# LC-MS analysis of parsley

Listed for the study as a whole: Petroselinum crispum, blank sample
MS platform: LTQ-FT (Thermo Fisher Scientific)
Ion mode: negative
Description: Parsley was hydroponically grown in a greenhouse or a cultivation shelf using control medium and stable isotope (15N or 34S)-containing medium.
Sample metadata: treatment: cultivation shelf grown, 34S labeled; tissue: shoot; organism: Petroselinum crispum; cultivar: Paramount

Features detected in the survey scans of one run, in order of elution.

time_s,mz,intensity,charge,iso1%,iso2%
2136,939.392,2.7e4,1,34,-
2136,513.183,2.2e4,-,-,-
2138,461.166,8.3e4,1,23,-
2138,711.142,3.3e4,-,-,-
2140,569.209,3.5e4,-,-,-
2142,457.193,7.2e4,1,16,-
2142,523.203,4.6e4,-,-,-
2144,515.234,5.1e4,-,-,-
2146,487.146,2.2e4,-,-,-
2148,529.250,8.9e4,1,21,-
2148,475.146,3.1e4,1,24,-
2148,967.461,2.7e4,1,49,-
2148,865.355,2.3e4,1,37,-
2148,641.173,2.2e4,1,33,-
2150,521.188,2.3e4,1,25,-
2152,707.241,1.0e5,1,32,10
2152,809.344,6.8e4,1,40,11
2152,353.145,6.3e4,1,15,-
2152,795.330,3.3e4,1,45,-
2152,633.240,3.3e4,1,37,-
2152,687.214,2.2e4,1,34,-
2154,509.224,3.4e4,-,-,-
2154,689.149,3.4e4,1,42,-
2154,893.314,2.4e4,1,46,-
2154,801.246,2.3e4,1,35,-
2156,783.236,1.1e5,1,37,10
2156,787.210,5.1e4,1,39,-
2156,654.201,3.7e4,-,-,-
2156,831.292,3.5e4,1,41,-
2156,667.188,2.7e4,-,-,-
2156,769.220,2.4e4,1,30,-
2156,813.246,2.3e4,1,42,-
2158,673.272,2.5e4,1,34,-
2158,605.219,2.4e4,-,-,-
2160,834.312,4.5e4,1,28,-
2160,483.198,2.6e4,-,-,-
2160,409.098,2.6e4,-,-,-
2160,805.220,2.5e4,1,46,-
2163,943.403,9.3e4,1,43,15
2163,909.383,8.2e4,1,43,15
2163,991.425,5.1e4,1,54,-
2163,812.317,2.9e4,-,-,-
2163,649.225,2.4e4,-,-,-
2163,614.164,2.4e4,-,-,-
2165,805.335,6.4e4,1,37,-
2165,989.409,2.3e4,1,48,-
2165,761.288,2.2e4,-,-,-
2167,833.309,1.3e5,-,-,-
2167,671.256,4.1e4,1,52,-
2167,163.040,2.2e4,-,-,-
2168,771.236,2.5e4,1,43,-
2170,685.199,4.5e4,1,30,-
2170,763.304,3.0e4,1,44,-
2170,614.172,2.9e4,-,-,-
2170,690.940,2.8e4,-,-,-
2170,759.273,2.8e4,-,-,-
2170,793.221,2.4e4,2,60,-
2170,630.170,2.4e4,2,86,-
2170,552.755,2.3e4,-,-,-
2172,769.256,1.1e5,1,40,-
2172,965.258,7.4e4,1,48,-
2172,655.151,4.0e4,1,37,-
2172,889.336,2.5e4,1,41,-
2175,1093.364,1.1e5,1,48,14
2175,823.252,8.3e4,1,34,10
2175,927.372,6.9e4,1,45,-
2175,1123.375,5.2e4,1,41,16
2175,563.235,4.9e4,1,19,-
2175,483.200,2.7e4,-,-,-
2175,789.320,2.4e4,1,28,-
2177,453.161,9.1e4,1,19,-
2177,713.303,6.0e4,1,38,-
2177,777.340,5.8e4,1,44,-
2177,885.288,4.2e4,1,41,-
2177,617.230,2.1e4,-,-,-
2179,681.261,3.2e4,1,37,-
2180,387.130,9.8e4,1,20,-
2180,981.404,5.9e4,1,37,-
2180,293.124,4.8e4,-,-,-
2180,614.154,2.2e4,-,-,-
2182,433.135,1.3e5,1,18,-
2182,969.394,3.5e4,1,51,20
2184,451.218,2.3e4,-,-,-
2185,811.277,3.4e4,1,41,-
2185,503.177,2.3e4,-,-,-
2189,361.150,3.3e4,1,16,-
2191,983.338,3.2e4,1,53,-
2191,971.364,3.1e4,1,45,-
2191,983.374,3.1e4,1,46,-
2191,517.120,2.4e4,1,24,-
2193,1125.344,6.7e4,1,50,20
2193,1137.354,3.4e4,1,62,15
2193,391.161,3.0e4,1,24,-
2193,1137.319,2.9e4,1,52,-
2195,527.235,3.1e4,1,27,-
2197,425.166,7.3e4,1,20,-
2197,533.151,6.3e4,1,29,-
2197,539.235,4.8e4,1,23,-
2197,605.172,3.1e4,1,23,-
2197,433.172,3.1e4,-,-,-
